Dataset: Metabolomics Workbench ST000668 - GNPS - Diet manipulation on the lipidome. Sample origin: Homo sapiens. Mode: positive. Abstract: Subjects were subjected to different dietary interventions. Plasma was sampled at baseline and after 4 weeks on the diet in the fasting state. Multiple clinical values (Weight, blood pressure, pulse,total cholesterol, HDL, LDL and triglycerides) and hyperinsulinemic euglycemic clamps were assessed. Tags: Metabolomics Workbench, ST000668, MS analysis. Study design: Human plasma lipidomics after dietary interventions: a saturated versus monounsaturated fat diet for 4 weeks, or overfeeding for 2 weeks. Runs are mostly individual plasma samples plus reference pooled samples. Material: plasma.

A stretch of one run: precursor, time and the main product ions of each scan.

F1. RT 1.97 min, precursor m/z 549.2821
59.0631 (296), 119.0855 (301), 120.0888 (133), 133.0642 (71), 184.0717 (102), 219.0539 (94), 220.1248 (66), 235.1485 (138), 263.1257 (55), 331.1442 (125), 337.2048 (104), 341.2660 (240), 353.1270 (60), 377.2340 (47), 379.2526 (348), 398.2049 (47), 465.1756 (114), 487.1975 (508), 487.3588 (999), 490.2368 (49), 531.3613 (56), 532.2762 (506)

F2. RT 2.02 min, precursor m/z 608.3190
327.2885 (52), 473.2617 (577), 532.3357 (999), 548.3016 (24), 608.3209 (279)

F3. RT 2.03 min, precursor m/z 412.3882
59.0622 (937), 128.1071 (40), 133.0886 (89), 135.1143 (62), 142.1359 (96), 149.1295 (65), 151.0964 (963), 189.1601 (41), 196.1756 (37), 205.1967 (26), 219.2080 (66), 226.2206 (107), 301.2863 (113), 319.2871 (594), 319.3030 (111), 336.3252 (999), 412.3916 (163)

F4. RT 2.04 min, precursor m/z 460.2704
109.0823 (49), 119.0849 (906), 119.1050 (127), 133.0939 (112), 135.0789 (296), 135.1173 (27), 139.1124 (46), 147.1139 (75), 151.0942 (543), 161.1362 (59), 237.2186 (36), 238.2130 (72), 281.1384 (228), 301.2874 (162), 319.2903 (660), 336.1297 (107), 336.1892 (43), 336.3247 (999), 412.3626 (71), 412.3827 (209), 412.4057 (198), 415.2053 (666)

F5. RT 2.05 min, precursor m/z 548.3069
119.0854 (372), 133.0646 (77), 133.0843 (20), 177.1118 (20), 184.0721 (42), 263.1268 (105), 307.1173 (36), 327.2005 (250), 397.1994 (96), 411.1783 (51), 489.2352 (49), 509.4017 (65), 526.4295 (710), 531.2720 (999), 548.3064 (495)

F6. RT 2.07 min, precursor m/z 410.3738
59.0623 (999), 374.2968 (747), 410.3728 (240)

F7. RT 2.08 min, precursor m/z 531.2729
119.0851 (150), 124.9999 (43), 133.0645 (27), 184.0733 (758), 327.2887 (43), 492.3430 (170), 510.3546 (999), 531.2721 (155)

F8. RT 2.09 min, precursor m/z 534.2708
119.0848 (28), 133.0649 (22), 184.0726 (244), 244.9973 (26), 321.0269 (26), 327.2882 (41), 377.0898 (102), 433.1532 (654), 475.2682 (63), 478.2068 (30), 489.2121 (44), 492.3427 (130), 510.3536 (999), 531.2718 (287), 531.3842 (352), 534.2741 (397)

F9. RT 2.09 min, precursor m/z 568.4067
184.0721 (94), 321.0301 (30), 377.0911 (71), 419.1864 (30), 433.1535 (347), 456.1385 (35), 475.2670 (37), 492.3378 (54), 493.2134 (29), 510.3541 (722), 512.2015 (46), 531.2734 (97), 531.3862 (119), 534.2746 (185), 534.3409 (104), 547.2675 (266), 547.3600 (148), 553.2517 (999), 568.4028 (28)

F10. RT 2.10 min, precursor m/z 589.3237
59.0630 (209), 119.0853 (53), 133.0643 (21), 263.1272 (71), 307.1169 (17), 397.1978 (60), 411.1786 (30), 510.3610 (10), 531.2732 (398), 570.4536 (58), 576.3295 (518), 576.4088 (11), 589.3261 (999)

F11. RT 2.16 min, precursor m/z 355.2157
56.9687 (22), 137.1322 (34), 145.0998 (35), 147.1188 (47), 163.1449 (37), 195.1736 (27), 226.1775 (59), 289.2913 (50), 295.1932 (25), 313.2033 (86), 317.2761 (122), 331.2158 (159), 335.2943 (628), 352.2389 (55), 352.3216 (999), 355.2139 (74)

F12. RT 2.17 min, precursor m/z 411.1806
133.0629 (33), 133.0858 (77), 151.0956 (24), 177.1123 (77), 195.1218 (999), 313.2008 (27), 321.0287 (30), 331.2130 (36), 335.2964 (77), 352.3202 (112), 355.2502 (33), 373.2586 (22), 377.0916 (54), 377.1935 (26), 377.3251 (485), 394.3519 (257)

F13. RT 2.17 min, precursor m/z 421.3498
133.0817 (44), 177.1078 (85), 195.1216 (999), 239.1503 (48), 296.1744 (42), 299.2703 (39), 304.7045 (43), 313.2068 (93), 317.2867 (44), 321.0311 (67), 328.1843 (35), 331.2133 (98), 335.0382 (67), 335.2955 (180), 346.1935 (50), 352.3202 (176), 373.2606 (40), 377.0919 (83), 377.3246 (761), 393.1043 (69), 394.3528 (425), 415.3033 (82)

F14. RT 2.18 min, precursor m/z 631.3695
101.1067 (33), 143.1551 (34), 327.2870 (21), 473.2631 (490), 487.3610 (204), 511.3574 (27), 532.2770 (137), 532.3361 (999), 569.2277 (639), 569.4163 (101), 631.3752 (83)

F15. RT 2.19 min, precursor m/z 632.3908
102.1277 (149), 143.1161 (21), 143.1544 (33), 299.2647 (24), 327.2893 (29), 473.2624 (461), 487.3585 (200), 509.1723 (21), 532.2772 (159), 532.3348 (999), 532.3794 (51), 569.2292 (672), 569.4150 (135), 615.5227 (46), 632.3962 (268)

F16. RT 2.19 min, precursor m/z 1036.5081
119.0849 (52), 133.0849 (26), 177.1106 (26), 307.1188 (22), 397.2009 (50), 411.1781 (29), 473.2613 (96), 487.3591 (34), 503.3049 (181), 531.2727 (948), 532.2733 (34), 532.3357 (225), 547.2672 (29), 548.2990 (465), 569.2282 (134), 569.4148 (21), 631.3724 (37), 632.3907 (69), 716.5504 (999), 1036.5060 (272)

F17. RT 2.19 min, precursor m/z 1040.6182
397.2016 (54), 411.1792 (29), 473.2612 (32), 503.3066 (56), 510.3544 (999), 531.2733 (807), 532.3369 (78), 548.2991 (292), 569.2286 (64), 632.3878 (28), 716.5490 (407), 1036.5045 (190), 1040.6168 (185)

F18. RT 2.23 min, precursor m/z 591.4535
59.0624 (105), 119.0852 (99), 133.0647 (40), 263.1262 (126), 307.1162 (21), 339.2502 (41), 397.1977 (81), 411.1791 (53), 531.1655 (21), 531.2716 (999), 548.2994 (118), 591.4561 (344)

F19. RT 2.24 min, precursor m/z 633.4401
102.1282 (20), 339.2492 (56), 355.2818 (28), 377.1968 (41), 395.2062 (21), 397.2008 (21), 531.1681 (23), 531.2728 (372), 532.2756 (28), 548.2985 (40), 573.4138 (453), 591.3318 (999), 591.4558 (685)

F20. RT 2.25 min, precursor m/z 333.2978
132.9327 (178), 151.0949 (63), 151.1062 (32), 198.9859 (109), 274.2743 (42), 301.2098 (999)

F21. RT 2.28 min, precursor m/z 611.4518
263.1258 (20), 313.2043 (35), 331.2154 (24), 397.1980 (21), 531.2716 (215), 551.4307 (51), 553.2525 (278), 576.3287 (300), 589.3242 (999), 589.4297 (123)

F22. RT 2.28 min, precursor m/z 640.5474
263.1278 (23), 313.2028 (70), 331.2126 (71), 531.2729 (173), 551.4276 (66), 553.2509 (233), 576.3268 (285), 576.4703 (43), 577.4888 (22), 589.3251 (999), 589.4307 (123), 594.4797 (26), 611.4006 (22), 640.5447 (54)

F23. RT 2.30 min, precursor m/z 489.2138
57.0725 (24), 147.0195 (184), 151.0966 (999), 165.0314 (111), 175.0149 (62), 223.0579 (26), 241.0604 (41), 321.0294 (238), 333.2989 (321), 350.3268 (158), 377.0914 (842), 378.2735 (249), 378.3073 (27), 378.3561 (330), 396.2059 (34), 433.1532 (379), 489.2162 (479)

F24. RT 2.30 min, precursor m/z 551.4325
119.0859 (271), 120.0881 (203), 133.0651 (55), 147.0208 (149), 151.0958 (331), 165.0309 (108), 313.2050 (143), 321.0289 (392), 331.2146 (150), 333.3001 (197), 350.3270 (91), 377.0924 (999), 378.2721 (203), 378.3564 (279), 433.1506 (363), 437.1515 (83), 489.1567 (59), 489.2162 (537), 489.3416 (88), 489.3590 (60), 534.2888 (267), 534.3156 (65)

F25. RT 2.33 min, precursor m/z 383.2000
55.0592 (28), 57.0720 (61), 83.0512 (78), 115.0508 (27), 119.0853 (639), 135.0179 (66), 147.0228 (61), 147.0824 (46), 147.1145 (84), 165.0330 (32), 179.1615 (17), 292.9868 (331), 331.2137 (46), 335.1837 (46), 377.1969 (110), 377.2457 (73), 377.2674 (628), 383.1964 (999)

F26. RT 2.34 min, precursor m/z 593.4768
146.9819 (56), 184.0725 (362), 341.3029 (123), 377.2657 (31), 383.1962 (69), 383.3258 (22), 487.2789 (230), 506.3554 (52), 524.3701 (999), 546.3513 (648), 546.4053 (113), 576.4672 (33), 593.4687 (70)

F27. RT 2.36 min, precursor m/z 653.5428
59.0623 (41), 184.0732 (127), 615.4559 (102), 617.4716 (999), 650.4359 (458), 653.5445 (72)

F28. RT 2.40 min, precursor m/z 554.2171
133.0855 (22), 177.1121 (21), 321.0299 (26), 327.2012 (279), 377.0909 (89), 433.1531 (39), 523.4197 (78), 537.1937 (110), 540.4451 (999)

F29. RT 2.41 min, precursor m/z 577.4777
119.0854 (173), 120.0893 (56), 133.0645 (41), 263.1276 (38), 264.1292 (28), 321.0280 (63), 327.2002 (89), 339.2219 (98), 377.0906 (211), 398.2056 (48), 412.1810 (27), 433.1530 (107), 481.1302 (24), 523.4235 (45), 531.2684 (27), 532.2758 (373), 537.1916 (282), 540.4465 (684), 554.2584 (999), 554.3856 (28), 559.4698 (71), 577.4806 (306)

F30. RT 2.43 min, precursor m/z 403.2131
225.1396 (26), 300.2886 (140), 321.2104 (139), 335.2913 (90), 335.3092 (34), 339.2199 (999), 343.1955 (45), 352.3175 (163), 357.2322 (139), 362.2350 (29), 381.2244 (47), 381.2664 (336), 381.3020 (31), 399.2721 (50), 403.2128 (112)

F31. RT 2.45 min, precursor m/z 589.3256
59.0626 (350), 133.0634 (93), 220.1242 (45), 235.1468 (118), 263.1282 (77), 307.1175 (56), 331.1472 (94), 335.2948 (48), 339.2182 (188), 352.3138 (59), 381.2653 (377), 397.1957 (58), 399.2730 (57), 403.2110 (52), 441.3240 (105), 465.3088 (48), 465.3829 (69), 471.3065 (94), 472.3098 (248), 531.2698 (999), 531.3807 (800), 589.3234 (926)

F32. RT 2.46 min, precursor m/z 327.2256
59.0666 (37), 321.1900 (65), 327.2257 (999)

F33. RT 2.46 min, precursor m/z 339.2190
327.0723 (41), 327.2260 (999), 339.2188 (651)

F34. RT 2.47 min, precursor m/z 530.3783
104.1083 (64), 131.0026 (61), 184.0706 (120), 185.0720 (63), 186.0781 (118), 321.2444 (28), 327.0761 (36), 327.2271 (395), 339.1723 (44), 339.2209 (91), 357.2262 (89), 362.2329 (45), 381.2624 (105), 399.2845 (31), 427.2777 (57), 428.3705 (400), 471.3054 (313), 485.2204 (117), 509.3651 (80), 527.3786 (999), 527.4180 (54), 530.3767 (744)

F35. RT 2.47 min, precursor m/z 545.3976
184.0723 (25), 185.0775 (16), 186.0753 (24), 327.2251 (106), 339.2167 (42), 341.3025 (40), 381.2684 (66), 427.2789 (22), 428.2961 (25), 428.3716 (134), 471.3033 (216), 485.2128 (24), 506.3668 (32), 509.3674 (47), 527.3793 (239), 527.4301 (37), 530.3782 (431), 530.4232 (18), 543.2642 (15), 543.3982 (63), 543.4620 (46), 545.4037 (999)

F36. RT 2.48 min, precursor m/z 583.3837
219.1741 (999), 428.3742 (27), 471.3038 (45), 503.2531 (57), 525.3724 (134), 527.3795 (68), 530.3770 (141), 545.4017 (396), 562.3270 (351), 583.3842 (479)

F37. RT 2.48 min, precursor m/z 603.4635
133.0860 (46), 177.1094 (39), 203.1405 (23), 219.1736 (667), 220.1771 (330), 321.2102 (60), 327.1968 (25), 339.2217 (209), 357.2289 (29), 371.2266 (273), 524.3715 (27), 525.3696 (98), 526.3777 (66), 527.3708 (26), 530.3797 (56), 545.4017 (201), 562.3241 (190), 567.4455 (66), 583.3844 (329), 584.3881 (333), 584.4695 (999), 603.4644 (212)

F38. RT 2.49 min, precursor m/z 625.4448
219.1746 (226), 279.2318 (338), 297.2407 (183), 339.2189 (238), 371.2250 (173), 381.2641 (124), 391.3547 (182), 405.3725 (128), 524.3706 (136), 525.3726 (230), 545.3998 (160), 559.4672 (427), 562.3291 (126), 577.4803 (852), 583.3874 (371), 584.3857 (299), 584.4675 (999), 595.4916 (473), 603.4594 (329), 612.4194 (153), 612.5163 (231), 625.4476 (179)

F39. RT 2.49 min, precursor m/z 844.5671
219.1725 (84), 279.2312 (196), 315.2512 (87), 339.2183 (133), 371.2222 (92), 381.2689 (82), 391.3572 (82), 405.3698 (87), 435.3483 (132), 525.3701 (88), 545.4015 (137), 559.4691 (276), 562.3265 (125), 577.4796 (552), 583.3870 (169), 584.3823 (220), 584.4714 (577), 595.4930 (282), 603.4608 (98), 612.5162 (113), 625.4447 (302), 844.5694 (999)

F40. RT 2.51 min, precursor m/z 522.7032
184.0722 (34), 239.1465 (28), 283.1743 (280), 341.3060 (30), 452.3938 (41), 457.3498 (138), 479.3937 (103), 482.3245 (64), 496.3430 (36), 496.4184 (566), 501.3755 (999)

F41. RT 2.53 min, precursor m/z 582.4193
184.0727 (45), 341.3053 (51), 487.2788 (618), 524.3698 (350), 546.3523 (999), 582.4229 (38)

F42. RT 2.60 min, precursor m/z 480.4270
149.0231 (69), 151.0967 (62), 177.1120 (41), 195.1222 (635), 239.1433 (41), 240.1593 (20), 269.2315 (65), 391.3424 (435), 408.3658 (212), 408.3982 (71), 413.2570 (107), 413.3233 (999), 435.3659 (27), 436.3722 (46), 436.3997 (148), 480.4205 (91)

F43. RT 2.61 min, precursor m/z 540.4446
133.0852 (256), 151.0916 (25), 177.1112 (75), 195.1215 (630), 239.1503 (103), 283.1756 (31), 327.1978 (389), 391.3404 (411), 391.3691 (73), 408.3659 (349), 413.2656 (42), 413.3221 (999), 417.3527 (34), 435.3261 (34), 436.4021 (262), 480.4274 (230), 498.1948 (83), 505.4063 (46), 523.4266 (137), 540.4424 (845)

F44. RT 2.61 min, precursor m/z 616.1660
119.0825 (54), 177.1116 (51), 184.0724 (393), 195.1225 (213), 237.1602 (55), 239.1483 (58), 307.1135 (44), 327.2034 (288), 367.3210 (65), 391.3412 (236), 399.2083 (85), 408.3668 (132), 413.3220 (361), 436.3982 (137), 480.4213 (296), 505.4176 (62), 523.4094 (153), 532.3711 (122), 533.2745 (391), 540.4449 (426), 550.3822 (999), 616.1724 (102)

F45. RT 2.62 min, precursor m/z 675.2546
581.2399 (63), 637.3029 (113), 659.2858 (999), 675.2583 (147)

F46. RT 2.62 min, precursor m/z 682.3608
525.1783 (18), 581.2405 (76), 637.3039 (176), 659.2845 (298), 675.2579 (91), 682.3610 (999)

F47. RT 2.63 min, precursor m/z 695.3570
59.0632 (161), 525.1772 (46), 581.2403 (179), 637.3030 (292), 659.2850 (174), 675.2570 (50), 682.3608 (999), 695.3566 (981)

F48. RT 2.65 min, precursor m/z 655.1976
337.0229 (25), 393.0851 (27), 525.1783 (56), 526.1825 (126), 581.2410 (165), 582.2434 (570), 637.3036 (184), 638.3047 (999), 639.3114 (22)

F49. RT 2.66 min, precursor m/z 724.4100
88.1132 (199), 337.0225 (31), 338.0272 (14), 393.0841 (34), 394.0884 (24), 469.1149 (15), 470.1188 (20), 525.1776 (63), 526.1805 (158), 581.2403 (125), 582.2437 (491), 637.3008 (48), 638.3064 (442), 655.3299 (15), 724.4066 (999)

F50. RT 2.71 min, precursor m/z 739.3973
102.1276 (37), 337.0235 (101), 393.0844 (123), 469.1151 (83), 525.1786 (428), 581.2404 (999), 582.2456 (24), 637.3015 (537), 638.3078 (52)

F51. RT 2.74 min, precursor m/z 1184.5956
397.1989 (42), 411.1779 (21), 531.2723 (999), 548.2981 (76), 637.3011 (130), 654.3286 (52), 1184.5936 (479)

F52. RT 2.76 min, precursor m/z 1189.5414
531.2713 (250), 553.2538 (999), 637.3019 (47), 1184.5922 (199), 1189.5486 (709)

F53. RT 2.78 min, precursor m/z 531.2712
117.0715 (20), 119.0872 (999), 133.0659 (201), 135.0820 (23), 195.1232 (104), 235.1477 (39), 239.1488 (38), 243.1020 (26), 263.1282 (104), 307.1188 (44), 369.2979 (69), 391.3409 (63), 397.2000 (86), 408.3680 (33), 411.1807 (62), 435.3702 (22), 452.3926 (37), 531.2728 (994)

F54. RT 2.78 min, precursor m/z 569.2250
119.0869 (139), 133.0658 (85), 195.1227 (25), 235.1502 (36), 239.1469 (20), 243.1009 (25), 263.1285 (100), 307.1204 (39), 369.2948 (54), 391.3396 (29), 397.2005 (85), 408.3661 (28), 411.1823 (51), 452.3943 (25), 531.2726 (999), 569.2280 (169)

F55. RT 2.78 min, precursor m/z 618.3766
88.1139 (320), 195.1246 (30), 235.1510 (25), 243.0999 (21), 263.1281 (91), 307.1156 (35), 369.2965 (46), 391.3429 (49), 397.2014 (83), 411.1794 (64), 452.3915 (36), 531.2719 (999), 569.2292 (246), 618.3752 (245)

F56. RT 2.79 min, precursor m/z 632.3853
102.1286 (65), 239.1483 (20), 243.0962 (23), 263.1267 (45), 263.1379 (36), 307.1171 (69), 369.3015 (21), 391.3393 (38), 397.2025 (96), 411.1808 (72), 531.2717 (999), 531.3591 (23), 569.2289 (290), 618.3743 (338), 618.4701 (71), 632.3929 (70)

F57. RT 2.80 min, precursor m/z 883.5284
531.2712 (44), 553.2532 (434), 618.3740 (31), 659.2838 (508), 695.3539 (999), 883.5251 (31)

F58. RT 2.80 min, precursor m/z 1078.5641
119.0868 (54), 397.1994 (51), 531.2720 (999), 548.2994 (100), 553.2532 (884), 659.2839 (484), 695.3525 (888), 883.5233 (77), 1078.5575 (189)

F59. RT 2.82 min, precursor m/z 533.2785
115.0470 (26), 115.0567 (26), 117.0692 (48), 119.0843 (999), 120.0885 (729), 121.0913 (144), 133.0691 (131), 135.0732 (47), 145.1035 (29), 177.1243 (21), 264.1299 (39), 308.1222 (42), 353.2628 (684), 533.2820 (256)

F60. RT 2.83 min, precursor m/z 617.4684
173.1147 (23), 245.2244 (51), 263.1273 (94), 263.2379 (78), 281.2466 (136), 299.2569 (247), 317.2668 (208), 397.1981 (101), 411.1801 (70), 531.2706 (999), 533.2888 (28), 553.2546 (425), 561.4809 (28), 576.3270 (395), 579.5021 (99), 589.3246 (604), 597.4971 (32), 597.5198 (32), 614.4832 (21), 617.4733 (197)
